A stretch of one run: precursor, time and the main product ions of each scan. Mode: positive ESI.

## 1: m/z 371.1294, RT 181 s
peaks = [(369.234, 133), (291.172, 307), (273.163, 109), (215.139, 170), (198.114, 91), (166.088, 1000), (148.075, 151), (140.071, 106), (116.071, 150), (86.098, 133)]

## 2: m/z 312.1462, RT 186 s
peaks = [(312.146, 1000), (310.149, 262), (294.137, 249), (267.109, 280), (247.244, 218), (132.104, 298), (124.073, 404), (97.101, 220), (86.095, 389), (83.087, 202)]

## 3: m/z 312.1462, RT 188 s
peaks = [(312.148, 1000), (310.170, 140), (310.150, 147), (294.139, 316), (265.259, 191), (166.087, 262), (138.094, 323), (124.076, 749), (116.073, 149), (86.097, 205)]

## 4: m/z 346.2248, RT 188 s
peaks = [(346.223, 1000), (344.242, 138), (344.212, 125), (344.175, 137), (344.145, 86), (223.111, 93), (203.130, 201), (120.082, 109), (86.098, 198), (85.030, 128)]

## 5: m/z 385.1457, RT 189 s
peaks = [(385.144, 16), (304.176, 171), (303.173, 1000), (181.107, 63), (180.105, 741), (138.094, 25), (124.076, 79), (120.081, 24), (116.071, 32), (86.096, 25)]

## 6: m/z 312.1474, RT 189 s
peaks = [(312.149, 1000), (294.135, 253), (247.252, 122), (210.117, 190), (166.090, 208), (138.094, 174), (125.095, 138), (124.076, 371), (107.086, 112), (86.097, 276)]

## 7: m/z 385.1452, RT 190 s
peaks = [(383.206, 30), (304.175, 137), (303.173, 1000), (273.125, 31), (245.128, 30), (181.105, 47), (180.105, 554), (124.077, 79), (120.082, 44), (116.072, 97)]

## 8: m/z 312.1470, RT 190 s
peaks = [(312.146, 1000), (310.171, 227), (265.252, 380), (234.112, 257), (179.085, 195), (166.087, 222), (138.092, 203), (124.077, 762), (116.070, 243), (86.096, 265)]

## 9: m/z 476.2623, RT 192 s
peaks = [(476.265, 217), (474.241, 224), (473.233, 159), (303.173, 306), (229.157, 194), (180.105, 490), (171.081, 214), (130.052, 1000), (120.083, 222), (86.096, 317)]

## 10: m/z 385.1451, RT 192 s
peaks = [(304.175, 159), (303.173, 882), (273.127, 88), (260.129, 229), (245.130, 142), (180.104, 1000), (126.057, 112), (124.077, 146), (116.072, 181), (98.061, 84)]

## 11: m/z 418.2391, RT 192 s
peaks = [(418.234, 684), (416.268, 291), (303.173, 740), (294.159, 516), (180.105, 1000), (159.098, 203), (146.099, 167), (130.065, 186), (124.080, 178), (86.095, 300)]

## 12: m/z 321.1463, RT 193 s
peaks = [(319.166, 586), (304.120, 347), (303.174, 415), (303.136, 756), (285.127, 1000), (258.117, 212), (257.170, 312), (257.128, 197), (246.138, 296), (180.102, 326)]

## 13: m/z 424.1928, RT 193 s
peaks = [(422.172, 31), (304.175, 102), (303.172, 667), (196.136, 33), (181.108, 109), (180.104, 1000), (125.081, 33), (124.076, 100), (120.082, 48), (86.097, 29)]

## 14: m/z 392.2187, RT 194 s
peaks = [(390.242, 262), (390.204, 143), (304.176, 233), (303.174, 1000), (221.134, 134), (180.106, 750), (124.077, 274), (120.082, 110), (116.073, 212), (86.094, 104)]

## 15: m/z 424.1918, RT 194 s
peaks = [(424.191, 38), (422.176, 23), (304.176, 174), (303.173, 1000), (196.136, 20), (181.108, 58), (180.104, 675), (168.138, 16), (138.093, 21), (124.077, 56)]

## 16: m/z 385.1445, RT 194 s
peaks = [(304.175, 140), (303.173, 755), (260.130, 86), (245.129, 72), (181.105, 106), (180.104, 1000), (126.056, 68), (124.077, 112), (120.082, 66), (116.072, 100)]

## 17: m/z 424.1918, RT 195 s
peaks = [(424.192, 53), (422.175, 27), (310.179, 15), (305.177, 27), (304.176, 149), (303.173, 1000), (181.105, 45), (180.105, 592), (124.076, 56), (120.084, 14)]

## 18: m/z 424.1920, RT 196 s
peaks = [(424.197, 25), (422.287, 27), (305.178, 30), (304.175, 176), (303.173, 1000), (181.107, 71), (180.104, 680), (138.094, 27), (124.077, 70), (120.082, 24)]

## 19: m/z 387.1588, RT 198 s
peaks = [(306.191, 35), (305.189, 216), (304.176, 31), (303.174, 145), (245.130, 28), (181.107, 104), (180.104, 1000), (138.093, 29), (120.082, 42), (116.072, 45)]

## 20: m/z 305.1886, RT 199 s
peaks = [(305.190, 33), (303.170, 60), (303.119, 34), (287.137, 19), (181.109, 142), (180.104, 1000), (138.092, 39), (126.094, 30), (124.077, 51), (120.080, 23)]

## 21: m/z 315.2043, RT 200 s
peaks = [(315.202, 382), (256.174, 259), (255.172, 939), (238.163, 177), (237.163, 1000), (229.155, 160), (194.156, 193), (168.140, 389), (126.093, 628), (83.086, 170)]

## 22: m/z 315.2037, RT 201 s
peaks = [(315.204, 326), (256.171, 154), (255.173, 923), (238.164, 151), (237.163, 1000), (194.158, 211), (187.150, 161), (186.149, 216), (168.141, 719), (126.093, 795)]

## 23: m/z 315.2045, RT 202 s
peaks = [(315.203, 376), (278.142, 245), (255.173, 798), (238.165, 255), (237.160, 1000), (229.155, 300), (212.165, 443), (186.153, 402), (168.135, 293), (126.093, 876)]

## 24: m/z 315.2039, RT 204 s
peaks = [(313.193, 228), (313.167, 228), (256.178, 298), (255.172, 1000), (237.162, 873), (194.155, 492), (168.141, 249), (131.088, 188), (126.093, 714), (115.056, 164)]

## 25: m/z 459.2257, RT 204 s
peaks = [(459.224, 153), (304.178, 141), (303.173, 944), (244.098, 125), (181.108, 151), (180.105, 1000), (157.063, 161), (124.076, 120), (120.081, 92), (86.097, 112)]

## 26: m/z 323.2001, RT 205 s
peaks = [(305.191, 451), (304.122, 1000), (303.133, 220), (258.117, 404), (257.132, 459), (180.102, 683), (169.111, 302), (168.105, 946), (166.093, 229), (138.093, 265)]

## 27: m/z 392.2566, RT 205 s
peaks = [(392.252, 566), (279.172, 234), (261.164, 531), (233.168, 383), (227.178, 553), (199.184, 511), (180.104, 381), (120.081, 421), (116.071, 229), (86.096, 1000)]

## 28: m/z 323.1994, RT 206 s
peaks = [(305.189, 490), (304.122, 227), (303.140, 185), (245.167, 196), (180.103, 517), (169.105, 179), (168.104, 1000), (156.102, 157), (124.084, 129), (108.081, 240)]

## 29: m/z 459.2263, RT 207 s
peaks = [(459.222, 249), (457.263, 137), (334.140, 158), (304.178, 145), (303.174, 1000), (229.156, 168), (227.176, 145), (180.104, 824), (129.102, 128), (124.078, 132)]

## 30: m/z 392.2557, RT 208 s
peaks = [(279.175, 486), (261.162, 780), (249.107, 470), (227.175, 837), (213.127, 754), (199.183, 668), (180.105, 895), (120.083, 911), (116.071, 575), (86.097, 1000)]

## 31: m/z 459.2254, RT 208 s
peaks = [(459.229, 198), (457.343, 224), (457.250, 227), (343.131, 203), (304.181, 293), (303.173, 1000), (231.173, 330), (180.104, 916), (157.064, 221), (86.098, 341)]

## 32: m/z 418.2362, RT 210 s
peaks = [(418.234, 1000), (416.264, 123), (321.179, 175), (303.170, 152), (294.160, 320), (227.119, 182), (193.101, 108), (180.105, 121), (159.092, 112), (130.065, 106)]

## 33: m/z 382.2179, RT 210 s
peaks = [(382.220, 297), (380.218, 206), (364.186, 162), (305.188, 514), (269.188, 208), (261.135, 253), (181.110, 261), (180.104, 1000), (120.080, 217), (116.072, 189)]

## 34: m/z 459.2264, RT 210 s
peaks = [(457.342, 456), (343.132, 714), (315.141, 374), (304.179, 338), (303.171, 997), (263.143, 324), (245.189, 549), (199.182, 319), (180.104, 1000), (86.097, 558)]

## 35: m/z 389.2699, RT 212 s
peaks = [(389.269, 730), (371.258, 614), (369.244, 248), (353.248, 309), (340.225, 255), (271.207, 349), (261.165, 1000), (233.169, 643), (120.082, 660), (86.097, 261)]

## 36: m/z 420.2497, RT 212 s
peaks = [(420.251, 1000), (418.238, 590), (402.220, 112), (321.185, 179), (305.189, 118), (295.163, 228), (294.163, 159), (277.159, 122), (249.164, 163), (180.103, 425)]

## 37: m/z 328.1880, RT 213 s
peaks = [(328.191, 619), (300.193, 588), (284.121, 343), (283.177, 353), (282.179, 318), (267.175, 536), (249.168, 315), (183.114, 1000), (127.051, 457), (116.070, 502)]

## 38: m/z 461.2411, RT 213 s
peaks = [(461.237, 204), (459.262, 184), (345.184, 125), (305.186, 366), (215.141, 114), (182.119, 258), (180.104, 1000), (157.062, 161), (120.081, 98), (86.096, 139)]

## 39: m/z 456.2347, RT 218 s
peaks = [(456.240, 218), (341.172, 264), (326.249, 177), (227.178, 190), (214.112, 158), (199.186, 215), (182.121, 261), (180.103, 245), (116.072, 1000), (86.096, 397)]

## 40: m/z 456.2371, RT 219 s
peaks = [(454.218, 126), (341.177, 298), (231.171, 110), (199.183, 108), (185.164, 151), (180.103, 255), (154.126, 120), (117.076, 210), (116.071, 1000), (86.097, 258)]

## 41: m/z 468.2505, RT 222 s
peaks = [(468.249, 1000), (345.178, 181), (344.175, 884), (343.168, 183), (286.166, 70), (285.162, 301), (270.136, 60), (225.141, 48), (212.131, 78), (211.126, 97)]

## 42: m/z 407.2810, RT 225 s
peaks = [(405.198, 261), (390.268, 178), (389.272, 446), (372.260, 290), (371.260, 872), (354.253, 351), (353.250, 1000), (161.132, 193), (157.104, 188), (145.102, 262)]

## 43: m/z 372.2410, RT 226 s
peaks = [(372.241, 1000), (353.251, 202), (274.190, 63), (215.144, 43), (213.162, 45), (193.125, 154), (175.114, 134), (157.104, 46), (147.118, 59), (144.083, 174)]

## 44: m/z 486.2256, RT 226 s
peaks = [(486.226, 382), (484.309, 292), (483.271, 97), (350.146, 139), (349.143, 1000), (345.145, 359), (182.083, 114), (168.066, 182), (138.095, 98), (86.097, 97)]

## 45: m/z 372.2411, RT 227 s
peaks = [(372.240, 1000), (353.250, 154), (335.240, 113), (274.190, 147), (204.065, 162), (193.125, 141), (182.083, 171), (175.116, 182), (147.120, 140), (144.080, 198)]

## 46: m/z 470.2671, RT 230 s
peaks = [(470.267, 1000), (468.251, 221), (346.189, 125), (345.183, 536), (344.176, 295), (343.165, 59), (286.166, 42), (285.163, 132), (271.147, 50), (166.089, 86)]

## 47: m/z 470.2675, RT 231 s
peaks = [(470.267, 1000), (468.250, 193), (346.187, 81), (345.184, 440), (344.175, 222), (343.172, 41), (285.162, 128), (271.148, 42), (180.102, 47), (166.088, 84)]

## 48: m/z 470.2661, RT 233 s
peaks = [(470.267, 1000), (468.321, 58), (468.251, 151), (346.187, 88), (345.181, 529), (344.177, 151), (343.168, 52), (285.165, 105), (166.088, 85), (126.095, 53)]

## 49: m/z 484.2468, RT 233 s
peaks = [(484.246, 429), (361.162, 56), (360.166, 199), (359.162, 1000), (349.142, 54), (299.140, 80), (281.131, 54), (227.121, 49), (203.049, 86), (156.080, 58)]

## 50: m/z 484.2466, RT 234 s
peaks = [(484.245, 1000), (482.303, 136), (482.228, 81), (481.259, 104), (360.163, 175), (359.162, 904), (345.141, 86), (299.147, 91), (211.150, 81), (203.049, 98)]

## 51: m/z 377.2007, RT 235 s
peaks = [(375.193, 476), (295.229, 1000), (277.221, 969), (245.137, 343), (189.117, 269), (179.146, 317), (163.112, 229), (126.094, 283), (99.081, 224), (93.071, 238)]

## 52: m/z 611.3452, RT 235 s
peaks = [(611.345, 1000), (609.326, 463), (593.333, 531), (469.254, 371), (468.251, 993), (467.242, 224), (466.236, 396), (359.163, 244), (344.176, 318), (343.170, 268)]

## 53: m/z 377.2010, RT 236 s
peaks = [(375.195, 173), (295.230, 537), (277.219, 1000), (259.118, 163), (250.107, 243), (209.121, 213), (189.115, 179), (179.143, 288), (163.114, 215), (99.080, 209)]

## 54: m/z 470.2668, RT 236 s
peaks = [(470.266, 835), (468.251, 161), (347.160, 327), (346.189, 135), (345.183, 458), (344.167, 118), (303.173, 286), (181.105, 120), (180.105, 1000), (86.096, 140)]

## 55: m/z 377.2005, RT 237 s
peaks = [(375.234, 275), (375.206, 268), (357.249, 277), (296.240, 268), (295.229, 1000), (277.222, 864), (179.149, 491), (161.136, 544), (151.115, 312), (99.081, 392)]

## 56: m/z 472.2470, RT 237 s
peaks = [(472.246, 688), (470.270, 447), (451.173, 129), (348.161, 134), (347.163, 405), (345.183, 266), (303.173, 348), (181.107, 123), (180.104, 1000), (168.068, 103)]

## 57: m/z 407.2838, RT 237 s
peaks = [(405.259, 283), (389.276, 487), (388.286, 390), (371.260, 1000), (355.266, 304), (353.247, 786), (159.123, 278), (157.103, 518), (147.119, 346), (143.090, 283)]

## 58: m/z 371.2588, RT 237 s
peaks = [(371.263, 1000), (369.722, 437), (369.225, 609), (360.718, 398), (353.243, 751), (253.196, 333), (239.174, 372), (189.141, 318), (149.101, 349), (139.116, 333)]

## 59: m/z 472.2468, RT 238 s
peaks = [(472.244, 637), (470.266, 378), (470.231, 189), (469.253, 123), (347.161, 396), (345.184, 147), (303.172, 370), (181.103, 134), (180.105, 1000), (120.083, 138)]

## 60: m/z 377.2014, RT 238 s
peaks = [(375.253, 425), (375.199, 302), (358.175, 323), (295.225, 428), (277.217, 1000), (210.121, 284), (189.115, 274), (181.125, 330), (151.113, 263), (99.082, 769)]

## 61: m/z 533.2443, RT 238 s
peaks = [(531.318, 338), (519.380, 426), (501.371, 661), (480.285, 298), (462.272, 363), (418.182, 1000), (360.194, 372), (271.111, 348), (217.134, 502), (147.116, 809)]

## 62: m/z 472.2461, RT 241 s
peaks = [(472.244, 493), (451.167, 52), (348.169, 55), (347.161, 406), (303.171, 249), (181.108, 190), (180.104, 1000), (168.067, 65), (124.077, 58), (86.098, 54)]

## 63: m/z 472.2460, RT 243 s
peaks = [(472.246, 774), (470.265, 71), (451.168, 220), (369.199, 69), (347.165, 324), (303.176, 267), (199.187, 46), (181.111, 83), (180.104, 1000), (124.075, 51)]

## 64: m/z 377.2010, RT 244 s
peaks = [(375.256, 244), (339.234, 177), (295.231, 484), (277.219, 1000), (245.139, 197), (227.126, 188), (189.116, 200), (179.147, 250), (161.135, 180), (99.080, 326)]

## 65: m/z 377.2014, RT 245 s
peaks = [(375.257, 430), (295.229, 1000), (277.219, 826), (227.128, 245), (209.121, 211), (179.143, 220), (161.133, 335), (151.114, 228), (121.101, 229), (99.082, 332)]

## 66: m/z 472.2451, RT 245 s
peaks = [(472.247, 562), (470.326, 129), (451.172, 251), (433.155, 174), (369.189, 104), (351.186, 142), (347.160, 273), (303.176, 131), (180.104, 1000), (124.074, 94)]

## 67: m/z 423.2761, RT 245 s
peaks = [(423.278, 504), (421.233, 792), (405.263, 468), (403.234, 364), (387.249, 386), (369.244, 482), (351.230, 423), (301.156, 1000), (296.151, 784), (295.146, 496)]

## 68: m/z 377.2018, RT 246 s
peaks = [(375.260, 983), (295.231, 950), (277.220, 1000), (245.142, 656), (227.132, 361), (209.124, 548), (145.102, 577), (124.075, 353), (111.044, 378), (99.081, 519)]

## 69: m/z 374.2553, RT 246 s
peaks = [(374.257, 1000), (372.192, 121), (355.263, 200), (295.232, 119), (277.218, 258), (231.161, 105), (209.116, 112), (179.146, 131), (173.131, 109), (85.029, 110)]

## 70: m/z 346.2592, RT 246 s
peaks = [(346.258, 1000), (331.195, 217), (329.211, 237), (327.233, 625), (303.138, 616), (285.128, 543), (257.131, 231), (214.092, 454), (160.134, 217), (117.037, 737)]

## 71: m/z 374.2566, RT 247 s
peaks = [(374.255, 1000), (355.266, 127), (295.231, 146), (277.215, 165), (231.165, 135), (227.126, 60), (209.121, 65), (179.148, 81), (157.105, 64), (85.028, 173)]

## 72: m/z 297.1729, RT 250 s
peaks = [(297.173, 1000), (285.160, 326), (284.154, 128), (271.146, 114), (211.124, 285), (136.077, 130), (126.092, 688), (125.083, 225), (124.076, 299), (83.085, 220)]

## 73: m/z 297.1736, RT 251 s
peaks = [(297.172, 943), (285.163, 524), (271.148, 180), (224.135, 199), (211.124, 220), (196.102, 229), (126.093, 1000), (125.083, 256), (124.076, 216), (83.084, 396)]

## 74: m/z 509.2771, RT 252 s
peaks = [(509.281, 490), (507.262, 117), (506.251, 117), (305.189, 274), (303.173, 109), (246.116, 99), (217.099, 164), (180.104, 1000), (168.105, 118), (144.083, 462)]

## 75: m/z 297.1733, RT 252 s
peaks = [(297.172, 1000), (285.164, 249), (270.142, 75), (269.137, 103), (211.125, 117), (126.092, 576), (125.084, 214), (124.077, 177), (110.061, 114), (83.085, 147)]

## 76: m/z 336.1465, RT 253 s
peaks = [(334.276, 117), (326.163, 187), (325.657, 337), (325.152, 1000), (316.147, 123), (208.101, 320), (164.073, 205), (138.090, 163), (126.091, 162), (124.079, 162)]

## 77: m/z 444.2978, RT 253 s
peaks = [(444.300, 1000), (442.294, 122), (408.287, 70), (407.281, 70), (389.283, 106), (372.269, 85), (371.263, 262), (353.252, 189), (253.106, 67), (211.149, 84)]

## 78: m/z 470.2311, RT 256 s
peaks = [(470.231, 674), (468.251, 85), (467.258, 53), (454.227, 46), (429.264, 179), (347.152, 52), (346.149, 227), (345.148, 1000), (180.104, 55), (86.097, 43)]

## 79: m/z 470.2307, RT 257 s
peaks = [(470.230, 328), (468.253, 92), (429.261, 51), (346.153, 221), (345.147, 1000), (299.143, 51), (253.194, 53), (213.105, 70), (180.106, 81), (162.096, 90)]

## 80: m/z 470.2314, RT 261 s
peaks = [(470.230, 316), (467.270, 57), (431.299, 31), (346.151, 174), (345.147, 1000), (317.148, 39), (299.146, 43), (213.140, 31), (213.105, 37), (180.104, 30)]

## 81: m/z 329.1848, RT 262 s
peaks = [(329.185, 1000), (327.239, 109), (327.181, 39), (313.182, 47), (311.296, 54), (301.178, 39), (265.261, 44), (211.114, 47), (180.973, 39), (167.087, 37)]

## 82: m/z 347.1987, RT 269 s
peaks = [(347.197, 1000), (345.247, 235), (327.238, 300), (302.162, 191), (301.154, 306), (271.204, 146), (257.166, 505), (253.196, 138), (245.132, 194), (243.151, 152)]

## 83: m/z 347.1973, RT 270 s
peaks = [(347.197, 1000), (345.244, 261), (327.238, 419), (313.219, 196), (303.178, 152), (302.161, 237), (301.157, 486), (274.171, 185), (257.168, 509), (159.121, 203)]

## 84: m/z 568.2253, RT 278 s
peaks = [(546.215, 212), (545.208, 1000), (528.203, 201), (527.200, 571), (491.184, 88), (447.244, 248), (429.234, 258), (412.226, 111), (411.223, 539), (393.215, 151)]

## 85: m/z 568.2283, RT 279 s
peaks = [(546.213, 187), (545.211, 1000), (528.201, 142), (527.198, 490), (447.245, 250), (430.236, 117), (429.233, 333), (412.227, 170), (411.223, 446), (393.211, 161)]

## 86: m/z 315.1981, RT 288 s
peaks = [(315.197, 1000), (313.213, 189), (298.193, 172), (269.191, 837), (251.181, 834), (211.134, 178), (195.120, 571), (184.135, 175), (86.096, 254), (85.030, 294)]

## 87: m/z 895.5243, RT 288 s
peaks = [(407.281, 309), (405.268, 390), (389.270, 240), (387.255, 426), (374.280, 273), (373.276, 1000), (371.261, 195), (369.246, 190), (356.268, 209), (355.265, 856)]

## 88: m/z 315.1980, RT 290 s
peaks = [(315.193, 790), (313.218, 562), (299.246, 327), (297.191, 525), (269.195, 1000), (265.127, 333), (251.185, 550), (221.134, 420), (213.133, 321), (131.083, 364)]

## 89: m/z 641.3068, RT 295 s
peaks = [(641.308, 1000), (639.294, 330), (516.236, 350), (498.215, 376), (374.133, 270), (373.121, 249), (347.160, 284), (303.170, 438), (301.155, 310), (180.104, 846)]

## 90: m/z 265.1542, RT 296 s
peaks = [(263.150, 794), (256.179, 316), (249.118, 397), (246.134, 316), (233.124, 338), (232.138, 375), (224.125, 1000), (215.123, 816), (143.085, 412), (107.084, 265)]

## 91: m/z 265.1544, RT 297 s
peaks = [(263.166, 264), (254.146, 785), (242.140, 399), (233.130, 540), (224.128, 1000), (223.122, 325), (215.121, 411), (105.047, 307), (95.085, 307), (85.063, 368)]

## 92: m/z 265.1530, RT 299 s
peaks = [(263.155, 564), (250.137, 398), (246.130, 455), (241.128, 450), (233.130, 417), (224.125, 1000), (215.123, 384), (206.119, 313), (145.107, 318), (119.087, 294)]

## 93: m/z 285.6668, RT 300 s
peaks = [(272.159, 674), (269.109, 259), (260.149, 582), (251.146, 670), (242.137, 215), (233.132, 584), (224.129, 1000), (215.119, 453), (206.115, 270), (159.118, 243)]

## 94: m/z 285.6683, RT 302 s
peaks = [(272.160, 1000), (260.146, 365), (251.148, 532), (242.139, 627), (233.133, 455), (229.112, 270), (224.126, 595), (215.120, 529), (206.117, 249), (121.101, 220)]

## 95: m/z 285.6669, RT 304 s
peaks = [(274.164, 417), (272.163, 439), (260.153, 737), (254.143, 216), (251.141, 928), (242.140, 782), (233.134, 869), (224.129, 1000), (215.120, 461), (206.117, 221)]

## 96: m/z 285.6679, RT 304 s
peaks = [(272.158, 500), (260.152, 534), (254.150, 156), (251.146, 422), (245.138, 142), (242.137, 429), (233.133, 363), (224.128, 1000), (206.117, 260), (200.115, 125)]

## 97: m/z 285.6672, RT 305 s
peaks = [(274.160, 295), (272.161, 377), (260.146, 538), (254.144, 183), (242.138, 625), (233.134, 819), (225.125, 141), (224.126, 1000), (215.123, 419), (206.115, 265)]

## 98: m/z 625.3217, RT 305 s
peaks = [(625.323, 1000), (623.294, 308), (622.037, 111), (500.240, 252), (498.206, 127), (482.231, 193), (464.219, 173), (375.138, 100), (329.178, 93), (301.102, 104)]

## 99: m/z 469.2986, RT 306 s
peaks = [(465.257, 1000), (457.790, 377), (447.240, 751), (446.280, 385), (429.231, 533), (419.263, 564), (411.223, 342), (410.258, 539), (401.250, 395), (355.265, 618)]

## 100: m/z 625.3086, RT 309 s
peaks = [(625.309, 1000), (623.301, 463), (500.223, 391), (498.209, 224), (375.141, 271), (333.130, 202), (301.105, 164), (275.177, 235), (273.165, 251), (148.077, 271)]

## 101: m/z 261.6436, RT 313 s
peaks = [(256.152, 196), (250.134, 554), (241.134, 1000), (239.086, 250), (233.083, 162), (232.124, 534), (223.126, 397), (214.117, 230), (206.119, 221), (162.137, 181)]

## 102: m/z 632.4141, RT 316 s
peaks = [(632.416, 1000), (605.404, 214), (465.250, 143), (447.243, 459), (429.234, 175), (356.266, 131), (355.267, 352), (327.172, 114), (301.156, 218), (204.105, 107)]

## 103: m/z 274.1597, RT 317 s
peaks = [(272.161, 234), (261.092, 191), (250.147, 234), (233.136, 249), (224.129, 1000), (223.118, 474), (211.122, 215), (206.112, 230), (205.119, 191), (171.082, 234)]

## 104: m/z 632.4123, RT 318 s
peaks = [(632.417, 1000), (605.898, 136), (605.397, 161), (465.254, 179), (447.247, 291), (429.231, 163), (411.225, 122), (373.276, 202), (356.270, 125), (355.266, 247)]

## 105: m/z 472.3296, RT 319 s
peaks = [(472.330, 1000), (448.250, 133), (447.244, 390), (446.783, 392), (446.282, 355), (437.779, 208), (437.278, 224), (431.280, 356), (429.237, 191), (355.265, 161)]

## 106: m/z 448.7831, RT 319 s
peaks = [(447.242, 1000), (446.786, 469), (446.282, 441), (437.776, 351), (437.283, 592), (429.233, 509), (428.271, 412), (410.261, 410), (371.259, 279), (353.252, 322)]

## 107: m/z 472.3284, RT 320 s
peaks = [(472.329, 1000), (465.257, 160), (448.248, 265), (447.244, 526), (446.783, 495), (446.283, 349), (437.779, 336), (431.280, 597), (429.232, 232), (355.266, 271)]

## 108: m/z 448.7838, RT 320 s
peaks = [(447.245, 1000), (446.279, 622), (437.278, 924), (429.230, 552), (428.271, 361), (411.216, 450), (410.262, 428), (389.269, 312), (355.266, 501), (121.103, 314)]

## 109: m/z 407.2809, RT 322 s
peaks = [(407.275, 524), (405.277, 276), (389.273, 917), (387.254, 279), (371.259, 797), (369.248, 230), (355.267, 469), (353.249, 1000), (335.243, 537), (187.150, 264)]

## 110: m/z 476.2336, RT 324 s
peaks = [(476.236, 234), (474.347, 484), (474.299, 282), (473.333, 520), (473.276, 183), (459.227, 242), (458.223, 1000), (422.204, 510), (353.204, 244), (155.145, 183)]

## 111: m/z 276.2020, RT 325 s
peaks = [(276.202, 403), (260.182, 344), (259.175, 1000), (181.160, 273), (164.156, 78), (163.150, 332), (161.137, 71), (107.086, 135), (95.086, 87), (83.084, 74)]

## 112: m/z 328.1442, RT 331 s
peaks = [(328.145, 1000), (299.142, 102), (298.135, 787), (268.126, 355), (245.121, 103), (239.123, 141), (238.115, 231), (222.190, 76), (209.108, 72), (208.102, 114)]

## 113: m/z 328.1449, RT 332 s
peaks = [(328.147, 1000), (298.133, 688), (269.124, 86), (268.123, 665), (261.114, 78), (248.177, 76), (238.112, 314), (222.191, 114), (209.102, 90), (208.107, 241)]

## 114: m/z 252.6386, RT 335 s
peaks = [(250.966, 638), (249.123, 586), (242.137, 1000), (224.125, 707), (195.144, 552), (171.128, 534), (170.090, 586), (163.074, 569), (121.103, 517), (85.028, 845)]

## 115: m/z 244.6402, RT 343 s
peaks = [(243.136, 90), (242.139, 1000), (234.134, 69), (233.133, 716), (225.126, 82), (224.129, 220), (203.101, 95), (185.133, 95), (170.082, 117), (145.106, 68)]

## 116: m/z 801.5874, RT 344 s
peaks = [(801.587, 36), (391.285, 133), (374.278, 182), (373.276, 720), (357.278, 59), (356.269, 223), (355.266, 1000), (337.256, 42), (245.155, 34), (213.167, 46)]

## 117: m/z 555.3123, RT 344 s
peaks = [(555.311, 1000), (553.343, 55), (456.318, 86), (455.314, 234), (333.211, 44), (189.162, 42), (144.104, 84), (131.074, 45), (130.090, 56), (85.028, 48)]

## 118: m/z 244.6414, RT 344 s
peaks = [(242.139, 823), (242.103, 143), (233.132, 1000), (224.126, 426), (216.140, 126), (215.120, 146), (208.111, 120), (202.133, 129), (170.075, 120), (119.089, 151)]

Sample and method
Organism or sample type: Mus musculus
Acquired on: maXis
Health: NASH, HCC, CD8KO
Antibiotics: none
Strain: C57Bl/6
Method: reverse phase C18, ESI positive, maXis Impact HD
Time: 11 months
Extract: ethanol-water (9:1)
Genotype: Cd8a knockout
Material: feces
Treatment: high-fat diet
Study: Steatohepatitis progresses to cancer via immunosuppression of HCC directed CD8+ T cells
